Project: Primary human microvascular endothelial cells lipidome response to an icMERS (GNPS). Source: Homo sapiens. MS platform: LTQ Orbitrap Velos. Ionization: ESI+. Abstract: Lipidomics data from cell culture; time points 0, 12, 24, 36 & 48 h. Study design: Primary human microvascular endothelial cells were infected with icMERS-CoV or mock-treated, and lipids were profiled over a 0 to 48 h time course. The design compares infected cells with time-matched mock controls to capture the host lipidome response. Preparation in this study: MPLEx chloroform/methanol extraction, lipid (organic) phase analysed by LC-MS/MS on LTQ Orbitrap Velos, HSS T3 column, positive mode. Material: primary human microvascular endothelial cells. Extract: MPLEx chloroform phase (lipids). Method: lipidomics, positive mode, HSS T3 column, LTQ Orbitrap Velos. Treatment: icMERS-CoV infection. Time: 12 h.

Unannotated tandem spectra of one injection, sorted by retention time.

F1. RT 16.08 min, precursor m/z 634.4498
mz 133.086 intens 100, mz 291.231 intens 84, mz 247.205 intens 50, mz 165.091 intens 26, mz 177.112 intens 25, mz 121.064 intens 22, mz 184.073 intens 14, mz 147.080 intens 14, mz 209.117 intens 11, mz 149.096 intens 8, mz 131.070 intens 6, mz 273.221 intens 6, mz 163.111 intens 6, mz 335.257 intens 6

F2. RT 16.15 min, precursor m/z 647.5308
mz 535.488 intens 100, mz 508.444 intens 69, mz 600.618 intens 35, mz 629.556 intens 16, mz 526.473 intens 9, mz 630.509 intens 7, mz 563.444 intens 5, mz 460.493 intens 5, mz 140.039 intens 5, mz 396.370 intens 4

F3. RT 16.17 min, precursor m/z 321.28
mz 303.253 intens 100, mz 209.125 intens 21, mz 285.323 intens 16, mz 263.200 intens 14, mz 265.172 intens 12, mz 151.152 intens 11, mz 123.150 intens 10, mz 275.192 intens 10, mz 304.192 intens 10, mz 223.127 intens 9, mz 149.068 intens 9, mz 251.218 intens 9, mz 195.128 intens 8, mz 163.176 intens 8

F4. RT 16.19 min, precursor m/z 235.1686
mz 235.169 intens 100, mz 165.091 intens 13, mz 151.075 intens 10, mz 161.096 intens 10, mz 179.106 intens 7, mz 135.080 intens 6, mz 217.158 intens 5, mz 95.085 intens 5, mz 193.122 intens 4, mz 137.060 intens 4, mz 97.101 intens 4, mz 175.111 intens 4, mz 113.059 intens 3, mz 207.174 intens 3

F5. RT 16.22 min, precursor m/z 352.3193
mz 335.294 intens 100, mz 95.085 intens 31, mz 109.101 intens 26, mz 317.283 intens 20, mz 123.117 intens 20, mz 352.321 intens 14, mz 137.132 intens 12, mz 141.127 intens 8, mz 307.299 intens 8, mz 142.159 intens 8, mz 161.132 intens 8, mz 195.174 intens 6, mz 299.273 intens 6, mz 97.101 intens 6

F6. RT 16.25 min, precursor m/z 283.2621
mz 265.257 intens 100, mz 247.219 intens 49, mz 227.089 intens 30, mz 137.166 intens 12, mz 165.167 intens 10, mz 151.151 intens 10, mz 141.118 intens 9, mz 99.127 intens 9, mz 109.137 intens 8, mz 213.157 intens 8, mz 163.199 intens 7, mz 241.178 intens 7, mz 171.060 intens 5, mz 239.287 intens 4

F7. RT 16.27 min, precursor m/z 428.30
mz 299.122 intens 100, mz 271.153 intens 95, mz 383.302 intens 35, mz 411.306 intens 33

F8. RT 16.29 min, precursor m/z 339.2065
mz 283.152 intens 100, mz 321.296 intens 83, mz 293.279 intens 13, mz 303.374 intens 5, mz 265.335 intens 4

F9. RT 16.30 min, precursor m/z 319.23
mz 301.253 intens 100, mz 151.129 intens 19, mz 197.171 intens 17, mz 217.113 intens 15, mz 149.090 intens 14, mz 273.283 intens 8, mz 179.074 intens 7, mz 235.297 intens 5, mz 191.135 intens 5, mz 135.096 intens 5, mz 263.285 intens 5, mz 109.112 intens 4, mz 133.149 intens 4

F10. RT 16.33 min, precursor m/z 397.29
mz 271.140 intens 100, mz 379.302 intens 33, mz 355.238 intens 15, mz 275.232 intens 10, mz 351.311 intens 8, mz 361.256 intens 5, mz 337.310 intens 4

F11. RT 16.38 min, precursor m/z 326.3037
mz 326.305 intens 100, mz 298.310 intens 78, mz 284.294 intens 14

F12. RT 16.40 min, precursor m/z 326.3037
mz 298.329 intens 100, mz 183.100 intens 40, mz 308.299 intens 38, mz 309.270 intens 38, mz 284.353 intens 15, mz 291.259 intens 10, mz 256.168 intens 8

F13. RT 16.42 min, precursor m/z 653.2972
mz 597.246 intens 100, mz 635.318 intens 28, mz 541.154 intens 14, mz 579.246 intens 9, mz 598.259 intens 8, mz 581.357 intens 5, mz 369.146 intens 5

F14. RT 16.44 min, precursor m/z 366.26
mz 348.313 intens 100, mz 349.314 intens 62, mz 297.108 intens 36, mz 330.331 intens 21, mz 308.377 intens 11, mz 331.353 intens 9, mz 334.360 intens 8, mz 320.282 intens 7, mz 310.356 intens 6, mz 307.276 intens 6, mz 321.294 intens 5, mz 123.114 intens 5, mz 245.307 intens 5, mz 338.338 intens 5

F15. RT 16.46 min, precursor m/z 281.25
mz 263.212 intens 100, mz 245.227 intens 34, mz 207.070 intens 24, mz 264.234 intens 20, mz 223.215 intens 13, mz 123.105 intens 12, mz 205.165 intens 12, mz 246.226 intens 12, mz 206.094 intens 10, mz 151.087 intens 9, mz 235.174 intens 7, mz 109.090 intens 7, mz 239.158 intens 7, mz 165.150 intens 7

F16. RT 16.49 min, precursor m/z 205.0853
mz 149.117 intens 100, mz 135.167 intens 20, mz 163.202 intens 9, mz 187.182 intens 9, mz 121.151 intens 5, mz 159.145 intens 4

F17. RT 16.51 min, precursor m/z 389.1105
mz 371.317 intens 100, mz 263.116 intens 24, mz 123.082 intens 21, mz 372.363 intens 20, mz 343.298 intens 18, mz 269.300 intens 16, mz 333.171 intens 16, mz 353.352 intens 13, mz 326.390 intens 10, mz 267.216 intens 10, mz 361.201 intens 10, mz 277.261 intens 9, mz 305.160 intens 8, mz 331.381 intens 8

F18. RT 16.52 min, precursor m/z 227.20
mz 209.206 intens 100, mz 191.175 intens 45, mz 169.118 intens 40, mz 165.097 intens 39, mz 210.228 intens 23, mz 133.119 intens 16, mz 181.158 intens 9, mz 227.196 intens 8, mz 151.173 intens 6, mz 139.120 intens 5, mz 171.173 intens 5, mz 163.212 intens 5, mz 167.180 intens 5, mz 121.161 intens 4

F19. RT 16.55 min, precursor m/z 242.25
mz 225.108 intens 100, mz 207.163 intens 91, mz 224.183 intens 65, mz 196.194 intens 10, mz 144.151 intens 6, mz 129.081 intens 4

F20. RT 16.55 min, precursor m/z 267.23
mz 267.231 intens 100, mz 249.221 intens 33, mz 183.138 intens 22, mz 137.132 intens 20, mz 123.117 intens 16, mz 109.101 intens 13, mz 151.148 intens 12, mz 95.085 intens 11, mz 179.143 intens 10, mz 231.210 intens 9, mz 165.127 intens 8, mz 113.059 intens 8, mz 221.226 intens 7, mz 98.984 intens 6

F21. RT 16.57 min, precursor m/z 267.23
mz 249.218 intens 100, mz 231.226 intens 17, mz 221.239 intens 16, mz 183.133 intens 16, mz 151.151 intens 12, mz 123.089 intens 11, mz 165.139 intens 11, mz 137.140 intens 8, mz 211.218 intens 7, mz 179.173 intens 7, mz 209.184 intens 6, mz 193.150 intens 6, mz 169.110 intens 6, mz 155.168 intens 5

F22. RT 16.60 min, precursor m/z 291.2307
mz 291.231 intens 100, mz 273.221 intens 42, mz 245.226 intens 12, mz 255.210 intens 10, mz 147.116 intens 9, mz 109.101 intens 7, mz 123.117 intens 4, mz 195.137 intens 4, mz 95.085 intens 3, mz 121.101 intens 3, mz 149.132 intens 3, mz 167.143 intens 3, mz 235.169 intens 3, mz 163.148 intens 3

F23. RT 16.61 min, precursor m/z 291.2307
mz 273.184 intens 100, mz 255.207 intens 12, mz 245.222 intens 11, mz 147.112 intens 7, mz 235.148 intens 4

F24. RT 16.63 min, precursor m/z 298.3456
mz 280.256 intens 100, mz 270.306 intens 46, mz 281.240 intens 39, mz 263.242 intens 16, mz 239.270 intens 5

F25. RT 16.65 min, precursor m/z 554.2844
mz 413.295 intens 100, mz 537.449 intens 18, mz 227.217 intens 17, mz 509.440 intens 7

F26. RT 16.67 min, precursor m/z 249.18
mz 231.171 intens 100, mz 151.095 intens 29, mz 193.146 intens 28, mz 179.198 intens 28, mz 165.173 intens 27, mz 149.079 intens 23, mz 123.116 intens 20, mz 175.119 intens 20, mz 109.079 intens 18, mz 135.041 intens 12, mz 161.206 intens 10, mz 177.200 intens 9, mz 203.100 intens 9, mz 189.142 intens 7

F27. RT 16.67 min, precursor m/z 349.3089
mz 349.306 intens 100, mz 109.101 intens 44, mz 123.116 intens 33, mz 151.148 intens 22, mz 149.132 intens 18, mz 95.085 intens 17, mz 137.132 intens 17, mz 111.116 intens 16, mz 125.096 intens 14, mz 123.080 intens 13, mz 97.064 intens 11, mz 121.101 intens 10, mz 97.101 intens 10, mz 107.085 intens 10

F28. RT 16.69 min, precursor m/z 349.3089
mz 331.302 intens 100, mz 191.155 intens 16, mz 313.319 intens 15, mz 109.087 intens 15, mz 291.321 intens 12, mz 151.179 intens 12, mz 149.126 intens 12, mz 165.171 intens 10, mz 293.199 intens 10, mz 237.223 intens 10, mz 97.130 intens 9, mz 235.234 intens 8, mz 332.365 intens 8, mz 125.162 intens 8

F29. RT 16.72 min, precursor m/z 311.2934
mz 151.135 intens 100, mz 275.292 intens 80, mz 293.318 intens 76, mz 109.111 intens 48, mz 165.181 intens 47, mz 191.177 intens 30, mz 123.097 intens 30, mz 137.112 intens 26, mz 95.086 intens 24, mz 179.146 intens 20, mz 233.201 intens 19, mz 205.252 intens 17, mz 127.084 intens 16, mz 125.111 intens 13

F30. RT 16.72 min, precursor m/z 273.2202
mz 273.221 intens 100, mz 147.117 intens 13, mz 255.210 intens 11, mz 217.158 intens 5, mz 255.174 intens 4, mz 159.116 intens 4, mz 199.148 intens 3, mz 135.080 intens 3, mz 167.143 intens 3, mz 109.101 intens 3, mz 245.226 intens 3, mz 127.112 intens 3, mz 203.143 intens 2, mz 189.127 intens 2

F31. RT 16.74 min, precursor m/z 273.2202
mz 255.200 intens 100, mz 147.081 intens 47, mz 167.157 intens 31, mz 245.228 intens 23, mz 217.105 intens 18, mz 159.130 intens 15, mz 273.218 intens 11, mz 135.162 intens 10, mz 199.184 intens 9, mz 173.215 intens 8, mz 149.128 intens 8, mz 127.166 intens 7, mz 177.199 intens 6, mz 189.123 intens 6

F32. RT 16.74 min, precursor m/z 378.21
mz 361.308 intens 100, mz 360.290 intens 76, mz 287.916 intens 54, mz 270.862 intens 52, mz 350.406 intens 51, mz 328.978 intens 46, mz 371.035 intens 46, mz 115.073 intens 45, mz 191.229 intens 44, mz 218.824 intens 44

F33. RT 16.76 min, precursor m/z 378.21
mz 360.244 intens 100, mz 361.207 intens 62, mz 333.215 intens 23, mz 342.262 intens 13, mz 99.090 intens 12, mz 157.048 intens 10, mz 195.191 intens 9, mz 332.390 intens 7, mz 227.244 intens 7, mz 322.262 intens 7, mz 113.040 intens 7, mz 248.032 intens 7, mz 123.124 intens 6, mz 294.290 intens 6

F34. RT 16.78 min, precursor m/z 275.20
mz 257.222 intens 100, mz 191.118 intens 59, mz 107.090 intens 33, mz 205.155 intens 32, mz 275.204 intens 29, mz 219.129 intens 23, mz 149.082 intens 16, mz 177.188 intens 13, mz 201.222 intens 11, mz 217.178 intens 10, mz 233.183 intens 9, mz 258.205 intens 9, mz 135.097 intens 8, mz 229.249 intens 8

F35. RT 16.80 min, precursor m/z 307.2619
mz 289.223 intens 100, mz 249.190 intens 14, mz 271.303 intens 14, mz 251.118 intens 10, mz 123.072 intens 9, mz 223.216 intens 8, mz 165.162 intens 8, mz 149.105 intens 8, mz 247.127 intens 7, mz 209.139 intens 7, mz 261.209 intens 7, mz 163.155 intens 7, mz 181.177 intens 7, mz 109.084 intens 6

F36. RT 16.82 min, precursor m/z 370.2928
mz 353.302 intens 100, mz 352.365 intens 84, mz 227.099 intens 69, mz 334.329 intens 7, mz 328.335 intens 5, mz 310.296 intens 4, mz 314.242 intens 4, mz 335.415 intens 4

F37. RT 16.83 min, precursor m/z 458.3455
mz 315.179 intens 100, mz 165.091 intens 90, mz 133.086 intens 81, mz 121.064 intens 69, mz 291.231 intens 47, mz 209.117 intens 38, mz 103.039 intens 31, mz 247.205 intens 31, mz 177.112 intens 17, mz 147.080 intens 15, mz 227.127 intens 12, mz 441.321 intens 8, mz 271.153 intens 8, mz 277.216 intens 5

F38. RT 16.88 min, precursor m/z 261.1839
mz 243.171 intens 100, mz 191.094 intens 42, mz 205.101 intens 38, mz 107.024 intens 35, mz 177.103 intens 30, mz 149.041 intens 28, mz 203.161 intens 17, mz 89.045 intens 13, mz 217.213 intens 13, mz 163.156 intens 11, mz 215.197 intens 8, mz 135.042 intens 8, mz 187.177 intens 7, mz 233.259 intens 7

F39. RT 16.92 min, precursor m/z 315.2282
mz 297.224 intens 100, mz 117.044 intens 82, mz 259.097 intens 34, mz 298.253 intens 30, mz 165.048 intens 26, mz 149.067 intens 23, mz 203.135 intens 19, mz 231.185 intens 18, mz 209.078 intens 18, mz 133.160 intens 17, mz 193.117 intens 16, mz 286.993 intens 15, mz 177.118 intens 15, mz 269.219 intens 14

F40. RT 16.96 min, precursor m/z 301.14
mz 217.112 intens 100, mz 283.250 intens 87, mz 245.145 intens 39, mz 282.325 intens 29, mz 149.074 intens 26, mz 189.121 intens 24, mz 255.221 intens 19, mz 273.302 intens 15, mz 175.095 intens 14, mz 259.140 intens 14, mz 243.255 intens 12, mz 240.304 intens 12, mz 227.266 intens 11, mz 231.117 intens 10

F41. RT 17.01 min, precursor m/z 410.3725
mz 392.344 intens 100, mz 350.360 intens 72, mz 393.317 intens 71, mz 352.371 intens 66, mz 250.215 intens 51, mz 391.382 intens 14, mz 374.254 intens 13, mz 354.291 intens 9, mz 365.315 intens 8, mz 210.225 intens 7, mz 353.363 intens 7, mz 221.268 intens 6, mz 369.157 intens 6, mz 280.223 intens 5

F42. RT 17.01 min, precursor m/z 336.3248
mz 319.299 intens 100, mz 336.323 intens 99, mz 301.288 intens 57, mz 95.085 intens 21, mz 109.101 intens 20, mz 123.116 intens 14, mz 97.101 intens 13, mz 121.101 intens 11, mz 135.116 intens 11, mz 137.132 intens 10, mz 114.091 intens 9, mz 161.132 intens 9, mz 128.107 intens 9, mz 147.117 intens 9

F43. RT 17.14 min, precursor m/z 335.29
mz 317.286 intens 100, mz 299.336 intens 19, mz 123.113 intens 12, mz 279.217 intens 11, mz 137.180 intens 9, mz 151.072 intens 8, mz 265.184 intens 8, mz 95.117 intens 8, mz 223.188 intens 8, mz 251.193 intens 7, mz 165.119 intens 7, mz 318.356 intens 7, mz 209.261 intens 7, mz 195.222 intens 6

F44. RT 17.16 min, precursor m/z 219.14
mz 201.099 intens 100, mz 149.088 intens 68, mz 135.047 intens 53, mz 163.182 intens 42, mz 177.186 intens 26, mz 173.166 intens 13, mz 175.225 intens 10, mz 191.225 intens 10, mz 161.160 intens 9, mz 121.044 intens 9, mz 219.142 intens 8, mz 177.985 intens 7, mz 202.119 intens 6, mz 159.169 intens 6

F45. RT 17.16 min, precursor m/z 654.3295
mz 599.251 intens 100, mz 543.190 intens 77, mz 369.182 intens 52, mz 313.118 intens 19, mz 611.322 intens 13, mz 581.242 intens 12, mz 283.109 intens 10, mz 216.122 intens 9, mz 487.126 intens 8, mz 181.026 intens 6, mz 607.115 intens 5, mz 517.343 intens 5, mz 605.331 intens 4, mz 188.782 intens 4

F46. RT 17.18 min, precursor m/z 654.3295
mz 638.366 intens 100, mz 599.255 intens 50, mz 637.495 intens 10, mz 579.558 intens 10, mz 611.403 intens 6, mz 597.495 intens 5

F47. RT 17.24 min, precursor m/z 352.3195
mz 335.293 intens 100, mz 95.085 intens 30, mz 109.101 intens 23, mz 317.283 intens 20, mz 123.116 intens 19, mz 352.320 intens 15, mz 142.159 intens 10, mz 137.132 intens 10, mz 307.298 intens 9, mz 141.127 intens 7, mz 161.132 intens 6, mz 97.101 intens 6, mz 299.272 intens 6, mz 195.174 intens 6

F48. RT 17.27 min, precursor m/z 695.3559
mz 686.745 intens 100, mz 677.696 intens 46, mz 678.616 intens 31, mz 637.374 intens 16, mz 635.528 intens 12, mz 664.955 intens 9, mz 619.421 intens 7, mz 639.447 intens 7, mz 583.462 intens 5, mz 255.224 intens 5, mz 281.270 intens 5, mz 309.372 intens 5, mz 597.315 intens 4, mz 283.335 intens 4

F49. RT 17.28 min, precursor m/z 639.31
mz 583.248 intens 100, mz 527.186 intens 30, mz 369.181 intens 29, mz 611.324 intens 25, mz 639.312 intens 23, mz 582.244 intens 20, mz 526.182 intens 14, mz 394.089 intens 7, mz 395.091 intens 6, mz 433.153 intens 6, mz 181.025 intens 4, mz 377.090 intens 4, mz 151.015 intens 4, mz 393.085 intens 4

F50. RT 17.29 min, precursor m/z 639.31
mz 583.265 intens 100, mz 611.338 intens 37, mz 582.393 intens 23, mz 369.165 intens 4

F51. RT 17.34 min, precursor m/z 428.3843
mz 411.332 intens 100, mz 410.446 intens 35, mz 383.303 intens 21, mz 341.066 intens 18, mz 299.194 intens 16, mz 393.336 intens 8, mz 392.447 intens 8, mz 285.181 intens 7, mz 271.138 intens 6, mz 382.284 intens 4, mz 316.320 intens 4

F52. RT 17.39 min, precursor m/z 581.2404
mz 581.242 intens 100, mz 525.179 intens 98, mz 393.086 intens 43, mz 337.023 intens 28, mz 469.117 intens 23, mz 239.047 intens 6, mz 147.117 intens 5, mz 526.183 intens 4

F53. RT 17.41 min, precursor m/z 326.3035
mz 326.305 intens 100, mz 298.309 intens 76, mz 284.294 intens 18

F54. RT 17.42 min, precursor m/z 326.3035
mz 298.331 intens 100, mz 309.280 intens 37, mz 183.103 intens 34, mz 308.313 intens 27, mz 284.300 intens 16, mz 291.263 intens 10

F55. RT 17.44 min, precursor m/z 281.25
mz 263.286 intens 100, mz 235.275 intens 27, mz 245.253 intens 26, mz 264.250 intens 24, mz 207.136 intens 23, mz 246.309 intens 13, mz 197.231 intens 10, mz 137.128 intens 9, mz 151.142 intens 9, mz 211.143 intens 8, mz 165.152 intens 8, mz 183.229 intens 8, mz 225.251 intens 7, mz 206.133 intens 7

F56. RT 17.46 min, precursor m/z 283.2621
mz 265.240 intens 100, mz 247.273 intens 44, mz 123.097 intens 12, mz 137.126 intens 10, mz 151.137 intens 7, mz 165.140 intens 7, mz 227.094 intens 7, mz 95.129 intens 7, mz 109.089 intens 6, mz 163.114 intens 6, mz 141.107 intens 6, mz 177.198 intens 6, mz 241.275 intens 5, mz 149.147 intens 5

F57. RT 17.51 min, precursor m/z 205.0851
mz 149.057 intens 100, mz 135.052 intens 42, mz 163.181 intens 27, mz 187.178 intens 19, mz 109.119 intens 15, mz 121.124 intens 10, mz 147.149 intens 9

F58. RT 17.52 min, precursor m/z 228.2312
mz 211.180 intens 100, mz 193.183 intens 82, mz 175.184 intens 37, mz 210.236 intens 24

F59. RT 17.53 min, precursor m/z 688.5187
mz 133.086 intens 100, mz 177.112 intens 29, mz 117.091 intens 13, mz 131.070 intens 5, mz 255.231 intens 5, mz 256.234 intens 5, mz 257.249 intens 5

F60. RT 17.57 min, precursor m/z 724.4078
mz 255.265 intens 100, mz 715.972 intens 57, mz 707.463 intens 50, mz 689.300 intens 33, mz 706.629 intens 21, mz 256.225 intens 19, mz 716.602 intens 17, mz 661.570 intens 15, mz 364.273 intens 13, mz 666.587 intens 10, mz 671.846 intens 9, mz 694.870 intens 9, mz 664.748 intens 9, mz 637.251 intens 8
